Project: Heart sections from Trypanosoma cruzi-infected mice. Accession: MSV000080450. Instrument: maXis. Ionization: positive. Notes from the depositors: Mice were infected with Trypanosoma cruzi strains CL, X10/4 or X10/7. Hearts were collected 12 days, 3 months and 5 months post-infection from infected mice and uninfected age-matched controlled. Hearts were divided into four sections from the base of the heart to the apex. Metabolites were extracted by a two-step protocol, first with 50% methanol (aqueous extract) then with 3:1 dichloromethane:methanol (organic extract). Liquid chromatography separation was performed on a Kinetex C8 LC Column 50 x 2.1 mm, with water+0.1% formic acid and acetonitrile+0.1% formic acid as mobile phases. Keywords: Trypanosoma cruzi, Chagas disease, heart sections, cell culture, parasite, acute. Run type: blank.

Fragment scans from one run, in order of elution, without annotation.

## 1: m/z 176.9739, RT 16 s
{84.9617, 118}
{90.9499, 131}
{91.0565, 999}
{107.9465, 96}
{109.9536, 102}
{113.9717, 112}
{118.0870, 171}
{119.0514, 764}
{119.0892, 107}
{135.9476, 206}

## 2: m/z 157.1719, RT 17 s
{83.0508, 146}
{84.0851, 93}
{90.9523, 53}
{105.0455, 70}
{106.0071, 62}
{108.9689, 55}
{140.1459, 999}
{141.1507, 64}
{153.9546, 62}
{157.1726, 474}

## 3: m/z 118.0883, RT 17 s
{99.0662, 117}
{100.1131, 999}
{101.1194, 121}
{118.0894, 264}

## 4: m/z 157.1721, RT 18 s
{83.0516, 131}
{83.0877, 78}
{84.0824, 291}
{95.0862, 42}
{97.0096, 42}
{123.0161, 87}
{125.0705, 49}
{140.1441, 844}
{141.1447, 75}
{157.1726, 999}

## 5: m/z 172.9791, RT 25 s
{84.9621, 999}
{86.9555, 236}
{90.9493, 116}
{102.9742, 239}
{105.9362, 136}
{114.9715, 116}
{118.9439, 212}
{126.9715, 241}
{136.9556, 223}
{146.9639, 205}

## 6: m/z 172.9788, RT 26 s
{84.9628, 999}
{97.9693, 126}
{113.9719, 115}
{114.9774, 134}
{117.0709, 154}
{120.0454, 115}
{128.9530, 406}
{136.9533, 235}
{146.9619, 174}
{148.9606, 148}

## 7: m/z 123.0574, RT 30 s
{79.0587, 47}
{80.0512, 999}
{96.0467, 207}
{97.0141, 73}
{123.0563, 986}

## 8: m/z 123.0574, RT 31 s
{78.0357, 166}
{80.0518, 717}
{96.0427, 59}
{123.0574, 999}

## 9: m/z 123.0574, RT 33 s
{78.0355, 58}
{80.0516, 999}
{81.0548, 143}
{96.0481, 231}
{98.0467, 64}
{123.0573, 989}

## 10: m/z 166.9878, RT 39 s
{84.9606, 999}
{100.9564, 86}
{101.9529, 101}
{102.9727, 281}
{110.0958, 89}
{119.9498, 79}
{124.0887, 95}
{125.9907, 125}
{133.0672, 89}
{136.9483, 82}

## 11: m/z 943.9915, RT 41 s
{81.0712, 170}
{161.0972, 158}
{304.9174, 191}
{406.3024, 199}
{415.7570, 282}
{520.7218, 129}
{635.8642, 187}
{697.4846, 153}
{817.5209, 187}
{943.9940, 999}

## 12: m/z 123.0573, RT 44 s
{78.0340, 33}
{80.0519, 701}
{80.1140, 15}
{81.0563, 48}
{93.0743, 48}
{96.0478, 234}
{97.0084, 35}
{97.0480, 41}
{106.0304, 30}
{123.0569, 999}

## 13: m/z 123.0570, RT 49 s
{80.0519, 688}
{81.0554, 60}
{96.0469, 76}
{99.0063, 86}
{123.0570, 999}

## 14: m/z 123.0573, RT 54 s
{80.0508, 945}
{95.0601, 30}
{96.0461, 295}
{99.0044, 57}
{123.0562, 999}

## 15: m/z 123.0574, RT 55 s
{78.0391, 126}
{80.0509, 870}
{96.0473, 137}
{106.0305, 52}
{123.0580, 999}

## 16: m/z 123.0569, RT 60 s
{78.0348, 120}
{80.0523, 709}
{96.0466, 247}
{106.0275, 61}
{123.0572, 999}

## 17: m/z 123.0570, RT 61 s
{78.0358, 62}
{80.0515, 355}
{96.0448, 165}
{123.0572, 999}

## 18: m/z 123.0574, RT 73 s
{78.0361, 51}
{80.0519, 999}
{96.0452, 408}
{96.0810, 39}
{106.0290, 59}
{107.0839, 69}
{123.0575, 987}

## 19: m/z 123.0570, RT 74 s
{78.0368, 57}
{80.0509, 469}
{96.0462, 188}
{123.0576, 999}

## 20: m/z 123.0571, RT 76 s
{78.0383, 93}
{80.0515, 999}
{81.0554, 25}
{96.0444, 330}
{97.0475, 31}
{105.0432, 40}
{106.0311, 77}
{123.0570, 724}

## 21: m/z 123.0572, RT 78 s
{80.0515, 728}
{80.0738, 76}
{81.0559, 54}
{96.0480, 91}
{99.0037, 42}
{105.0471, 52}
{106.0294, 88}
{123.0568, 999}

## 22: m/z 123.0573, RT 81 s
{78.0372, 67}
{80.0519, 723}
{96.0462, 101}
{99.0035, 60}
{123.0584, 999}

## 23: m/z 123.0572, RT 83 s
{78.0348, 170}
{80.0512, 812}
{89.9405, 32}
{96.0445, 184}
{123.0572, 999}

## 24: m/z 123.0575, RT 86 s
{80.0519, 999}
{96.0488, 189}
{106.0281, 64}
{121.0424, 62}
{123.0568, 915}

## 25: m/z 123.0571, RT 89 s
{78.0359, 102}
{80.0517, 984}
{96.0466, 216}
{109.9796, 58}
{123.0582, 999}

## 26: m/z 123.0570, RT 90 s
{80.0518, 447}
{96.0487, 127}
{99.0036, 29}
{106.0291, 32}
{123.0573, 999}

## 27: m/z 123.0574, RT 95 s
{80.0506, 639}
{96.0435, 172}
{105.0685, 54}
{123.0578, 999}

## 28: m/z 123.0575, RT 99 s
{78.0362, 258}
{80.0527, 503}
{81.0534, 80}
{96.0462, 925}
{123.0568, 999}

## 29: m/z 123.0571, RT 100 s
{78.0364, 53}
{80.0512, 667}
{95.0603, 80}
{96.0441, 110}
{123.0579, 999}

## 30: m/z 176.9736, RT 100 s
{90.9498, 300}
{91.0560, 999}
{105.9374, 154}
{107.9515, 472}
{125.9628, 445}
{126.9857, 191}
{130.1189, 154}
{131.0088, 159}
{133.9313, 159}
{153.9594, 213}

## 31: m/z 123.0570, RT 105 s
{78.0254, 35}
{80.0524, 519}
{96.0469, 427}
{105.0462, 50}
{123.0585, 999}

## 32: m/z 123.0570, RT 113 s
{78.0364, 230}
{78.9997, 51}
{80.0514, 664}
{96.0464, 60}
{123.0561, 999}

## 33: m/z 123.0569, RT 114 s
{78.0376, 110}
{80.0511, 999}
{96.0462, 142}
{123.0566, 967}

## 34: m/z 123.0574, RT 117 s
{78.0377, 32}
{80.0514, 721}
{96.0473, 110}
{106.0304, 89}
{123.0578, 999}

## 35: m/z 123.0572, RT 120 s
{78.0359, 156}
{80.0510, 437}
{96.0451, 101}
{97.0490, 52}
{123.0576, 999}

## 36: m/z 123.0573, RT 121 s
{80.0523, 999}
{84.9606, 65}
{96.0482, 201}
{106.0290, 95}
{119.0629, 65}
{123.0573, 942}

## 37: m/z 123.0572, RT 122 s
{78.0356, 222}
{80.0515, 999}
{96.0469, 250}
{106.0291, 50}
{123.0572, 805}

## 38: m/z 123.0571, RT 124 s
{78.0344, 117}
{80.0512, 527}
{96.0457, 115}
{98.9534, 39}
{123.0579, 999}

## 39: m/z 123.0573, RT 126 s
{78.9857, 23}
{80.0523, 798}
{95.0488, 16}
{96.0482, 134}
{105.0669, 52}
{106.0298, 50}
{123.0564, 999}

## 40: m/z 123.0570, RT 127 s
{80.0527, 684}
{93.9861, 94}
{95.0644, 71}
{96.0464, 113}
{123.0564, 999}

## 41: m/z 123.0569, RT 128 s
{80.0515, 999}
{81.0539, 129}
{84.9610, 47}
{97.0492, 36}
{123.0571, 777}

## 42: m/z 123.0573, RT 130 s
{79.0135, 58}
{79.0375, 67}
{80.0515, 714}
{80.9939, 58}
{96.0446, 102}
{105.0468, 51}
{123.0571, 999}

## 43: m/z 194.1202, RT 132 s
{83.9762, 50}
{85.0300, 36}
{107.0510, 869}
{108.0548, 51}
{129.0626, 48}
{135.0459, 999}
{136.9534, 40}
{148.0657, 39}
{182.9842, 54}
{194.1179, 241}

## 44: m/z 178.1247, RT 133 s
{79.0548, 25}
{91.0559, 999}
{92.0601, 33}
{97.0792, 21}
{103.0541, 23}
{116.9880, 21}
{119.0515, 499}
{120.0558, 34}
{125.9615, 32}
{178.1245, 318}

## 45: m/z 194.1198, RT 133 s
{106.0765, 40}
{107.0515, 897}
{108.0521, 40}
{108.8956, 25}
{135.0449, 999}
{136.0504, 40}
{137.1637, 21}
{146.9733, 57}
{194.1208, 588}

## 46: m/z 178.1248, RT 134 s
{90.9491, 27}
{91.0562, 999}
{92.0612, 27}
{107.9502, 31}
{119.0507, 269}
{136.0332, 25}
{178.1247, 223}

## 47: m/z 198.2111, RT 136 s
{83.0874, 212}
{103.0593, 156}
{123.0875, 165}
{123.1192, 180}
{126.1318, 205}
{140.1458, 999}
{143.1606, 137}
{151.0102, 125}
{153.0785, 128}
{183.1856, 187}

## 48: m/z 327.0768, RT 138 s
{81.0464, 129}
{106.0561, 207}
{108.0700, 496}
{134.0486, 999}
{135.0517, 103}
{147.0778, 69}
{149.0739, 123}
{175.0751, 253}
{247.1197, 771}
{248.1309, 102}

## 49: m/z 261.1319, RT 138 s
{77.0060, 243}
{99.0701, 181}
{131.0566, 323}
{147.0096, 185}
{147.0849, 185}
{186.1438, 176}
{199.1375, 176}
{207.1377, 238}
{209.0908, 214}
{261.1311, 999}

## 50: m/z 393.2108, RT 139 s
{79.0539, 106}
{85.0309, 64}
{87.0466, 62}
{148.0419, 65}
{149.0290, 120}
{151.0503, 62}
{188.0540, 75}
{216.0695, 70}
{257.1827, 65}
{393.2103, 999}

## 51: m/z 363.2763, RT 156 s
{109.0653, 158}
{118.9994, 146}
{121.0164, 206}
{137.0120, 197}
{153.0055, 228}
{155.0204, 662}
{156.9997, 214}
{171.0162, 999}
{251.1527, 156}
{363.2765, 150}

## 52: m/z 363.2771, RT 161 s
{79.0233, 90}
{121.0151, 220}
{137.0107, 201}
{153.0043, 386}
{155.0210, 427}
{156.9980, 174}
{171.0157, 999}
{173.9916, 86}
{251.1510, 112}
{363.2788, 201}

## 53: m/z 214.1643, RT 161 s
{75.0281, 118}
{79.0227, 999}
{81.0722, 100}
{95.0173, 123}
{97.0312, 80}
{101.0464, 120}
{176.9832, 53}
{185.0470, 47}
{191.1026, 53}
{191.1477, 64}

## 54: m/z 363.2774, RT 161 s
{93.0375, 76}
{95.0868, 79}
{118.9985, 74}
{137.0096, 188}
{153.0051, 249}
{155.0197, 383}
{157.0002, 285}
{171.0163, 999}
{172.0160, 120}
{173.0158, 73}

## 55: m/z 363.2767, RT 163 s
{121.0171, 127}
{137.0112, 346}
{139.0272, 108}
{153.0048, 410}
{155.0211, 445}
{156.9992, 155}
{171.0154, 999}
{172.9931, 71}
{173.0141, 132}
{251.1494, 85}

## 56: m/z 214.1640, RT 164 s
{75.0285, 165}
{77.0447, 104}
{79.0231, 999}
{80.0225, 86}
{81.0024, 49}
{93.0380, 135}
{95.0153, 53}
{97.0343, 96}
{135.0902, 64}
{214.1650, 43}

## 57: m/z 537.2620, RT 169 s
{80.0512, 103}
{83.0518, 47}
{91.0560, 73}
{107.0867, 196}
{119.0647, 46}
{119.0877, 586}
{120.0921, 69}
{123.0576, 999}
{124.0599, 61}
{135.0831, 130}

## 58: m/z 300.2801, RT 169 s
{85.0326, 288}
{91.0563, 403}
{99.0462, 321}
{107.0883, 999}
{119.0607, 262}
{134.0768, 259}
{135.0807, 341}
{140.1468, 210}
{261.1881, 226}
{275.2064, 233}

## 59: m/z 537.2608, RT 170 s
{80.0516, 55}
{107.0875, 164}
{119.0878, 354}
{120.0900, 138}
{123.0563, 999}
{123.0846, 81}
{124.0593, 103}
{124.9983, 60}
{184.0746, 80}
{282.2860, 63}

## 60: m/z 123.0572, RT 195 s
{80.0512, 999}
{81.0714, 66}
{96.0462, 125}
{106.0317, 79}
{123.0560, 661}

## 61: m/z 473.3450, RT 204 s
{79.0549, 100}
{81.0767, 107}
{85.0291, 78}
{116.1077, 102}
{142.9799, 81}
{184.0741, 111}
{187.9372, 111}
{197.9823, 87}
{356.2089, 85}
{473.3455, 999}

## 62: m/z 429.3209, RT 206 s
{76.0203, 135}
{81.0343, 142}
{102.0929, 170}
{105.0717, 208}
{134.0726, 180}
{163.1478, 139}
{184.0731, 281}
{187.1510, 153}
{311.2980, 180}
{429.3193, 999}

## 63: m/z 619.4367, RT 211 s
{81.0722, 60}
{86.0980, 248}
{95.0878, 37}
{125.0019, 285}
{184.0754, 999}
{185.0811, 45}
{213.0762, 45}
{477.3593, 33}
{479.3698, 34}
{619.4387, 764}

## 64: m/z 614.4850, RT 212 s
{85.0288, 161}
{86.0984, 254}
{89.0617, 161}
{90.0613, 70}
{109.0691, 69}
{124.9999, 169}
{133.0883, 184}
{184.0764, 999}
{341.3064, 121}
{614.4880, 154}

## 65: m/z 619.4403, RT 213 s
{79.0584, 49}
{86.0985, 535}
{91.0586, 76}
{95.0913, 53}
{98.9870, 88}
{125.0012, 343}
{184.0758, 999}
{185.0812, 88}
{477.3601, 93}
{619.4406, 839}

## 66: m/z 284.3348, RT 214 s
{75.9964, 172}
{81.0740, 202}
{121.1037, 99}
{129.1076, 132}
{140.1278, 162}
{152.9854, 165}
{200.0571, 116}
{208.9335, 119}
{242.2800, 106}
{284.3315, 999}

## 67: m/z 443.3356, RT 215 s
{79.0545, 51}
{81.0371, 111}
{81.0725, 45}
{163.0773, 47}
{174.9433, 50}
{184.0742, 77}
{207.0348, 47}
{351.0728, 50}
{391.0015, 52}
{443.3391, 999}

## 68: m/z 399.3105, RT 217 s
{95.0888, 160}
{97.1036, 87}
{101.9367, 65}
{107.0874, 74}
{121.0667, 89}
{139.0890, 69}
{230.1710, 97}
{238.1297, 69}
{378.6537, 69}
{399.3098, 999}

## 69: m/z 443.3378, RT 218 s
{81.0724, 119}
{83.0916, 75}
{116.0857, 63}
{129.0776, 68}
{144.1077, 74}
{167.0340, 63}
{171.0158, 84}
{184.0703, 90}
{441.3710, 68}
{443.3336, 999}

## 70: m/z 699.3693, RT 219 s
{86.0990, 175}
{97.1021, 46}
{109.1003, 32}
{120.0849, 32}
{125.0024, 132}
{184.0751, 999}
{185.0790, 90}
{341.3071, 64}
{439.3431, 140}
{440.3463, 39}

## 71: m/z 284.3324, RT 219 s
{81.0683, 137}
{89.0628, 74}
{135.1208, 85}
{137.0617, 78}
{149.0466, 178}
{153.1302, 89}
{187.0518, 163}
{242.2562, 141}
{243.2625, 100}
{284.3334, 999}

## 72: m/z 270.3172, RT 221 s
{79.0575, 81}
{81.0701, 87}
{85.0305, 158}
{117.9932, 79}
{133.0693, 79}
{139.0683, 75}
{156.9895, 79}
{179.1572, 77}
{198.8725, 79}
{270.3188, 999}

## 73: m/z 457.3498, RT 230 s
{81.0724, 110}
{86.0966, 111}
{93.0736, 79}
{106.9664, 65}
{158.9990, 64}
{202.9445, 52}
{210.9333, 55}
{230.0919, 53}
{267.1028, 53}
{457.3506, 999}

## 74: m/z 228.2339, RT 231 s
{84.0818, 400}
{110.0988, 140}
{115.9638, 92}
{142.9836, 38}
{211.1806, 140}
{228.2353, 999}

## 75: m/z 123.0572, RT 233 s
{78.0502, 69}
{80.0511, 990}
{96.0460, 383}
{106.0321, 46}
{123.0564, 999}

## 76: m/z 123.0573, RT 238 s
{80.0516, 633}
{83.0633, 84}
{96.0462, 142}
{97.0478, 59}
{123.0566, 999}

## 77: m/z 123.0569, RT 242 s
{80.0519, 999}
{83.0636, 79}
{84.0543, 150}
{96.0473, 240}
{105.0724, 168}
{108.0711, 113}
{123.0572, 257}

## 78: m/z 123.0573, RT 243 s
{80.0514, 560}
{96.0433, 145}
{106.0339, 185}
{123.0588, 999}

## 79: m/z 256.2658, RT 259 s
{84.0818, 235}
{95.0891, 66}
{108.0569, 75}
{121.1053, 82}
{133.0866, 80}
{135.0569, 73}
{150.0660, 71}
{246.9067, 66}
{254.2591, 80}
{256.2671, 999}

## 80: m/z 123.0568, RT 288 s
{78.0337, 89}
{80.0505, 999}
{96.0510, 60}
{123.0567, 739}

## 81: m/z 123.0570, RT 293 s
{80.0504, 999}
{96.0475, 90}
{106.0297, 230}
{107.0608, 87}
{123.0578, 717}

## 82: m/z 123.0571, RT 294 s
{78.0363, 98}
{80.0525, 999}
{82.0669, 76}
{83.0605, 55}
{83.0802, 69}
{95.0624, 65}
{96.0479, 106}
{98.0070, 76}
{106.0291, 121}
{123.0569, 997}

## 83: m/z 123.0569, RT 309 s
{78.0358, 91}
{80.0505, 999}
{96.0449, 214}
{98.9518, 114}
{123.0588, 911}

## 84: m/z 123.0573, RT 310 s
{78.0372, 131}
{80.0509, 620}
{81.0540, 89}
{123.0568, 999}

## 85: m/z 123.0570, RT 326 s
{78.0354, 144}
{80.0508, 370}
{96.0437, 235}
{105.0543, 115}
{106.0298, 132}
{123.0561, 999}

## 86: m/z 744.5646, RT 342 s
{79.0561, 40}
{81.0726, 61}
{86.0983, 202}
{93.0715, 41}
{95.0876, 73}
{125.0012, 145}
{184.0751, 999}
{185.0781, 74}
{385.2766, 54}
{603.5403, 37}

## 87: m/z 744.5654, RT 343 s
{81.0718, 51}
{86.0987, 243}
{95.0878, 48}
{125.0013, 207}
{184.0755, 999}
{185.0780, 50}
{385.2759, 57}
{603.5393, 87}
{604.5390, 34}
{605.5467, 31}

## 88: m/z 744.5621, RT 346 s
{79.0559, 42}
{81.0716, 78}
{86.0982, 220}
{91.0556, 52}
{95.0873, 54}
{125.0013, 180}
{184.0754, 999}
{185.0784, 55}
{385.2755, 34}
{603.5378, 59}

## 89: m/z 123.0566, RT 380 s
{78.0380, 46}
{79.0574, 62}
{80.0512, 777}
{81.0536, 91}
{96.0481, 185}
{97.0748, 78}
{106.0308, 59}
{109.0509, 64}
{123.0570, 999}

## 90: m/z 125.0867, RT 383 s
{79.0543, 211}
{83.0647, 416}
{84.0570, 478}
{84.0884, 93}
{97.0862, 81}
{107.0615, 329}
{125.0854, 999}

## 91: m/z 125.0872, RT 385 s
{80.0474, 177}
{81.0554, 136}
{83.0627, 999}
{84.0461, 127}
{96.0632, 154}
{107.0609, 418}
{125.0892, 550}

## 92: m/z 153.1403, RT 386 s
{95.0606, 202}
{109.1058, 98}
{110.0723, 94}
{122.0353, 111}
{124.0899, 94}
{125.0973, 108}
{126.0725, 87}
{135.0949, 94}
{153.1403, 999}

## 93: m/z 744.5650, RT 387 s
{81.0718, 192}
{86.0987, 263}
{91.0565, 77}
{95.0882, 168}
{109.1038, 81}
{125.0010, 174}
{184.0751, 999}
{385.2745, 104}
{603.5344, 159}
{605.5515, 58}

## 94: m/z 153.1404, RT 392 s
{96.0832, 124}
{98.0847, 132}
{105.0450, 132}
{112.0898, 183}
{153.1402, 999}

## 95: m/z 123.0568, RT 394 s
{78.0355, 263}
{80.0520, 490}
{96.0307, 138}
{96.0467, 320}
{123.0566, 999}

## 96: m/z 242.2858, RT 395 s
{77.0078, 128}
{84.0840, 99}
{121.0509, 95}
{129.0503, 528}
{200.1000, 107}
{200.2044, 149}
{242.2872, 999}

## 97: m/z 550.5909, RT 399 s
{79.0578, 57}
{96.0917, 72}
{184.0746, 53}
{254.2832, 49}
{265.2555, 53}
{298.3093, 124}
{298.3493, 51}
{464.5260, 53}
{548.5839, 138}
{550.5919, 999}

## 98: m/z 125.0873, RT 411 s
{81.0572, 66}
{82.0670, 100}
{83.0624, 426}
{84.0459, 73}
{84.0693, 148}
{93.0577, 59}
{107.0645, 176}
{108.0527, 94}
{108.0691, 43}
{125.0855, 999}

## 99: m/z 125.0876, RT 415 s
{80.0484, 103}
{82.0532, 116}
{83.0626, 999}
{84.0455, 205}
{84.0584, 260}
{96.0688, 103}
{107.0249, 109}
{107.0621, 236}
{110.0842, 123}
{125.0837, 698}

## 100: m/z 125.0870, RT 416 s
{83.0622, 999}
{84.0537, 263}
{100.9517, 91}
{107.0630, 202}
{123.0885, 99}

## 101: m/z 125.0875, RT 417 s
{83.0633, 999}
{84.0451, 290}
{84.0645, 168}
{92.0374, 55}
{107.0676, 97}
{123.0542, 164}
{125.0864, 760}

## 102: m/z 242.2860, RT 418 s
{81.0370, 114}
{113.0184, 114}
{129.0527, 99}
{143.0610, 105}
{160.0894, 77}
{169.0410, 105}
{186.1011, 148}
{201.1187, 170}
{202.1352, 133}
{242.2876, 999}

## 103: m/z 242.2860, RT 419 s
{85.0965, 88}
{98.9816, 61}
{113.0129, 67}
{116.0654, 236}
{129.0488, 384}
{132.0813, 73}
{145.0192, 142}
{147.0485, 124}
{149.0999, 70}
{242.2874, 999}

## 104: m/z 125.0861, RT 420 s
{81.0526, 204}
{82.9409, 72}
{83.0623, 999}
{84.0472, 214}
{84.0617, 261}
{92.0354, 132}
{97.0776, 72}
{107.0655, 188}
{109.0747, 53}
{125.0883, 992}

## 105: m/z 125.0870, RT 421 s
{81.0567, 135}
{83.0632, 999}
{84.0415, 69}
{84.0633, 238}
{85.0705, 124}
{98.0717, 80}
{100.9472, 93}
{101.9495, 80}
{107.0626, 318}
{125.0844, 612}

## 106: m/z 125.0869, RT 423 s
{81.0555, 166}
{83.0632, 999}
{84.0575, 198}
{84.0818, 98}
{107.0628, 325}
{110.0503, 79}
{125.0856, 668}

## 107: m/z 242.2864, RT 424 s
{114.0195, 78}
{129.0485, 117}
{133.9745, 117}
{168.0837, 144}
{184.1187, 57}
{195.0855, 78}
{199.0982, 81}
{242.2877, 999}

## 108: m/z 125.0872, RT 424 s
{81.0535, 315}
{83.0611, 999}
{84.0476, 74}
{95.0522, 134}
{96.0746, 122}
{107.0622, 211}
{125.0841, 714}

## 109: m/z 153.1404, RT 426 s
{81.0686, 39}
{95.0626, 102}
{96.0673, 99}
{97.0853, 77}
{110.0714, 188}
{111.0635, 97}
{112.0394, 116}
{138.0797, 80}
{153.1406, 999}

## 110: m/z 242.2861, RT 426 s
{79.0613, 82}
{115.0535, 71}
{116.0567, 69}
{123.1150, 71}
{129.0492, 131}
{153.0249, 118}
{161.1122, 64}
{188.1228, 73}
{228.1783, 77}
{242.2872, 999}

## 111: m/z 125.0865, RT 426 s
{77.0428, 85}
{81.0555, 88}
{83.0321, 79}
{83.0628, 999}
{84.0481, 252}
{85.0563, 96}
{107.0617, 145}
{125.0835, 769}

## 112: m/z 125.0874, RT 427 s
{79.0373, 82}
{81.0566, 199}
{83.0629, 999}
{84.0489, 382}
{96.0478, 87}
{108.0626, 90}
{109.0577, 82}
{122.1044, 98}
{125.0881, 568}

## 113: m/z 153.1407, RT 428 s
{85.0577, 153}
{94.0312, 96}
{94.0683, 150}
{95.0269, 117}
{95.0632, 48}
{105.0460, 96}
{110.0721, 84}
{153.1387, 999}

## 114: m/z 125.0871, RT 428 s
{81.0541, 283}
{83.0629, 548}
{84.0458, 173}
{107.0637, 266}
{108.0557, 53}
{110.0844, 76}
{125.0873, 999}

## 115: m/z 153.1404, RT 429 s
{96.0838, 371}
{105.0403, 72}
{106.0695, 171}
{153.1396, 999}

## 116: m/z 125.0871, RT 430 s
{79.0337, 140}
{81.0538, 95}
{83.0621, 999}
{84.0572, 226}
{90.8660, 36}
{94.0777, 149}

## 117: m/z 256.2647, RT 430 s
{102.0950, 163}
{108.0534, 111}
{112.0635, 230}
{123.0817, 131}
{123.1195, 119}
{159.0880, 123}
{186.1857, 143}
{201.1021, 166}
{213.2490, 143}
{256.2662, 999}

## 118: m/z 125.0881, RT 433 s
{81.0571, 118}
{82.9977, 123}
{83.0623, 999}
{84.0572, 209}
{96.0658, 53}
{107.0677, 197}
{107.0890, 91}
{125.0905, 649}
